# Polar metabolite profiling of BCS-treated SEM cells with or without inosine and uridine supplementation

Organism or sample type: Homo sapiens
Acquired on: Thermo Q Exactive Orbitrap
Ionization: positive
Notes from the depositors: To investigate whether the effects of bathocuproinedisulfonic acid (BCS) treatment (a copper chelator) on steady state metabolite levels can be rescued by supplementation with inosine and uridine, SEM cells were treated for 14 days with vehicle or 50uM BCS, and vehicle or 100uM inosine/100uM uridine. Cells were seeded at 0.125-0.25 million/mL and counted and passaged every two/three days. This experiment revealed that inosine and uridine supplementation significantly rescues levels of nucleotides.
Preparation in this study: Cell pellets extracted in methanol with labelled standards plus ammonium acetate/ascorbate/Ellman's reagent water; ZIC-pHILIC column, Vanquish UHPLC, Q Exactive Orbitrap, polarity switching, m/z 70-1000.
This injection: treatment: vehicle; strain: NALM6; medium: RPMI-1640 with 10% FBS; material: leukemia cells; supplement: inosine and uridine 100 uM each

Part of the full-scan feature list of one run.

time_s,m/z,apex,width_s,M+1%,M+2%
682,444.031,4.0e5,28,-,-
682,617.696,2.3e5,39,-,-
682,823.928,9.5e4,31,-,-
682,184.007,7.3e4,25,-,-
683,97.027,2.1e5,16,-,-
683,335.060,1.3e5,28,-,-
683,299.039,9.5e4,19,-,-
683,522.933,8.7e4,16,-,-
683,349.039,7.5e4,14,-,-
683,212.106,7.2e4,35,-,-
683,563.949,6.3e4,12,-,-
683,561.968,6.0e4,15,-,-
683,247.088,5.4e4,6,-,-
684,97.029,2.6e5,15,-,-
684,305.050,2.0e5,21,-,-
684,621.939,1.2e5,22,-,-
684,139.018,1.1e5,27,-,-
684,97.991,1.1e5,21,-,-
684,477.368,8.6e4,233,-,-
684,291.975,8.5e4,12,-,-
684,716.982,8.3e4,14,-,-
684,390.036,8.1e4,20,-,-
684,258.027,7.7e4,13,-,-
684,568.094,7.5e4,31,-,-
684,227.212,5.3e4,35,-,-
685,523.972,8.7e5,16,25,15
685,317.049,8.5e5,25,13,-
685,990.914,2.5e5,13,38,-
685,524.955,1.6e5,16,-,-
685,528.926,1.6e5,16,-,-
685,569.953,1.0e5,19,-,-
685,823.427,9.9e4,15,-,-
685,985.969,9.1e4,11,-,-
685,257.031,7.0e4,12,-,-
685,184.141,6.8e4,20,-,-
685,183.102,6.4e4,28,-,-
685,516.119,6.0e4,13,-,-
685,452.103,5.6e4,21,-,-
685,274.040,5.3e4,9,-,-
686,297.056,6.4e5,16,17,13
686,356.082,2.8e5,51,-,-
686,698.970,2.7e5,13,30,-
686,405.007,1.5e5,22,-,-
686,564.998,1.5e5,16,-,-
686,621.819,1.3e5,21,-,-
686,352.087,1.3e5,24,-,-
686,333.002,7.4e4,14,-,-
686,314.146,7.3e4,117,-,-
686,422.035,6.9e4,11,-,-
686,139.003,6.6e4,16,-,-
686,532.132,5.5e4,26,-,-
688,389.032,4.9e5,24,-,-
688,193.034,1.3e5,14,-,-
688,455.103,7.9e4,68,-,-
688,106.086,5.8e4,26,-,-
689,256.030,5.1e5,18,-,-
689,331.007,2.0e5,15,-,-
689,289.980,1.8e5,19,-,-
689,370.097,1.1e5,15,-,-
689,290.977,7.8e4,16,-,-
690,269.029,1.6e5,28,-,-
690,230.990,1.1e5,24,-,-
690,280.066,5.8e4,9,-,-
691,154.044,6.1e4,35,-,-
691,401.070,5.6e4,24,-,-
692,181.090,1.0e5,95,-,-
692,439.938,8.0e4,21,-,-
692,416.985,7.1e4,36,-,-
692,243.026,6.1e4,9,-,-
692,435.219,6.0e4,174,-,-
692,158.081,5.2e4,12,-,-
693,357.042,1.9e5,38,-,-
693,363.066,1.9e5,13,-,-
693,264.071,1.8e5,18,-,-
693,216.019,1.1e5,18,-,-
693,246.061,6.4e4,16,-,-
693,154.086,6.3e4,33,-,-
693,328.109,5.7e4,47,-,-
693,445.034,5.5e4,8,-,-
695,417.969,1.9e5,20,-,-
695,449.337,1.1e5,246,-,-
695,438.220,7.4e4,112,-,-
695,432.055,7.2e4,14,-,-
695,286.054,5.3e4,7,-,-
695,263.054,5.3e4,11,-,-
696,322.992,9.4e5,21,8,-
696,341.003,4.9e5,22,-,-
696,606.084,2.6e5,13,25,-
696,528.942,1.0e5,35,-,-
696,127.039,6.0e4,11,-,-
696,524.124,5.6e4,18,-,-
697,362.985,1.9e5,20,-,-
697,450.066,7.1e4,12,-,-
697,445.110,6.3e4,20,-,-
697,236.998,5.9e4,13,-,-
697,144.138,5.3e4,16,-,-
697,186.149,5.3e4,8,-,-
698,112.049,6.9e4,21,-,-
699,117.102,6.2e4,157,-,-
699,153.091,5.1e4,34,-,-
